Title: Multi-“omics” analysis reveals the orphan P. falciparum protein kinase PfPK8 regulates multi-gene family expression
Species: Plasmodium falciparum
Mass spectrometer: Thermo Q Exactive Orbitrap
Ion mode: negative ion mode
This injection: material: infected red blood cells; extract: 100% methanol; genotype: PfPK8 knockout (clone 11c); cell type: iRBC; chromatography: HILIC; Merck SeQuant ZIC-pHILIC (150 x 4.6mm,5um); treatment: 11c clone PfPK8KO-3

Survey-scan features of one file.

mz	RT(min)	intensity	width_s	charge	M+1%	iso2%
112.978	24.16	1.8e5	8	-	-	-
96.969	24.18	3.3e5	11	-	-	-
112.993	24.22	1.3e5	12	-	-	-
148.962	24.27	7.7e4	114	1	16	-
112.978	24.29	2.4e5	3	-	-	-
118.942	24.29	7.6e4	123	-	-	-
176.942	24.29	5.0e4	114	-	-	-
90.971	24.31	1.7e5	17	-	-	-
136.940	24.31	5.7e4	110	-	-	-
96.969	24.33	3.4e5	25	-	-	-
89.024	24.34	2.2e5	22	-	-	-
94.993	24.34	1.1e5	109	-	-	-
112.994	24.44	1.3e5	19	-	-	-
112.975	24.44	9.1e4	3	-	-	-
112.998	24.44	5.5e4	37	-	-	-
112.979	24.53	1.4e5	8	-	-	-
89.024	24.57	2.1e5	8	-	-	-
90.971	24.57	1.6e5	27	-	-	-
96.960	24.68	1.8e5	9	-	-	-
96.969	24.73	3.0e5	19	-	-	-
89.024	24.73	2.4e5	17	-	-	-
112.994	24.73	1.7e5	6	-	-	-
120.972	24.77	5.2e4	127	-	-	-
112.977	24.84	1.6e5	15	-	-	-
112.996	24.84	1.1e5	10	-	-	-
96.969	25.05	2.8e5	8	-	-	-
132.984	25.05	6.8e4	109	-	-	-
89.024	25.07	2.2e5	10	-	-	-
112.977	25.09	1.8e5	8	-	-	-
112.979	25.22	1.3e5	14	-	-	-
89.024	25.26	2.2e5	4	-	-	-
112.993	25.30	1.5e5	10	-	-	-
89.024	25.35	2.1e5	10	-	-	-
158.976	25.39	5.1e4	122	-	-	-
112.994	25.41	2.0e5	26	-	-	-
90.971	25.48	1.7e5	29	-	-	-
94.993	25.48	1.0e5	28	-	-	-
96.960	25.50	1.6e5	29	-	-	-
89.024	25.52	2.2e5	9	-	-	-
115.040	25.52	7.8e4	451	-	-	-
112.999	25.52	5.9e4	16	-	-	-
112.977	25.54	2.2e5	9	-	-	-
140.966	25.56	1.4e5	124	-	-	-
89.024	25.63	2.1e5	7	-	-	-
112.994	25.65	2.1e5	5	-	-	-
156.944	25.77	1.5e5	123	-	-	-
204.913	25.78	6.4e4	21	-	-	-
180.958	25.82	1.7e5	23	-	-	-
312.900	25.82	4.7e4	9	1	21	-
158.934	25.82	4.6e4	27	-	-	-
112.977	25.84	1.8e5	17	-	-	-
246.930	25.84	1.5e5	12	1	15	20
222.915	25.84	1.3e5	19	-	-	-
262.907	25.84	6.6e4	13	-	-	-
224.916	25.84	4.9e4	12	-	-	-
158.944	25.84	4.7e4	21	-	-	-
328.879	25.86	7.7e4	10	-	-	-
394.850	25.86	7.0e4	8	-	-	-
418.867	25.86	6.0e4	8	-	-	-
224.906	25.86	5.2e4	14	-	-	-
286.922	25.86	4.8e4	11	-	-	-
352.895	25.88	7.9e4	9	1	16	16
283.906	25.88	5.5e4	8	-	-	-
112.999	25.88	5.0e4	18	-	-	-
434.844	25.88	4.7e4	8	-	-	-
336.888	25.90	1.3e5	8	-	-	-
344.877	25.90	1.0e5	8	-	-	-
364.873	25.90	9.1e4	8	-	-	-
291.895	25.90	9.0e4	7	-	-	-
239.930	25.90	7.1e4	7	-	-	-
292.910	25.90	6.6e4	7	-	-	-
436.837	25.90	5.5e4	10	-	-	-
250.921	25.91	1.3e5	8	2	23	-
303.903	25.91	1.2e5	8	-	-	-
356.885	25.91	1.2e5	10	2	23	-
442.852	25.91	1.0e5	7	2	29	-
409.867	25.91	1.0e5	7	-	-	-
311.891	25.91	8.3e4	9	-	-	-
397.859	25.91	7.3e4	10	-	-	-
417.856	25.91	6.6e4	7	-	-	-
462.848	25.93	8.2e4	8	-	-	-
515.830	25.93	7.0e4	6	-	-	-
450.842	25.93	6.0e4	7	-	-	-
568.814	25.93	5.0e4	5	-	-	-
694.759	25.93	4.5e4	5	-	-	-
780.754	25.98	7.5e4	8	-	-	-
157.087	25.98	5.6e4	300	-	-	-
972.681	26.00	5.3e4	5	-	-	-
548.820	26.02	7.7e4	10	-	-	-
769.769	26.02	6.7e4	6	-	-	-
89.024	26.04	2.6e5	58	-	-	-
101.024	26.04	1.0e5	294	-	-	-
855.724	26.04	8.6e4	13	-	-	-
825.058	26.05	1.1e5	15	-	-	-
154.994	26.05	8.2e4	5	-	-	-
838.058	26.07	1.7e5	8	-	-	-
864.732	26.07	8.6e4	9	-	-	-
188.925	26.08	4.1e5	6	-	-	-
122.960	26.08	3.6e5	3	-	-	-
738.112	26.08	1.4e5	8	-	-	-
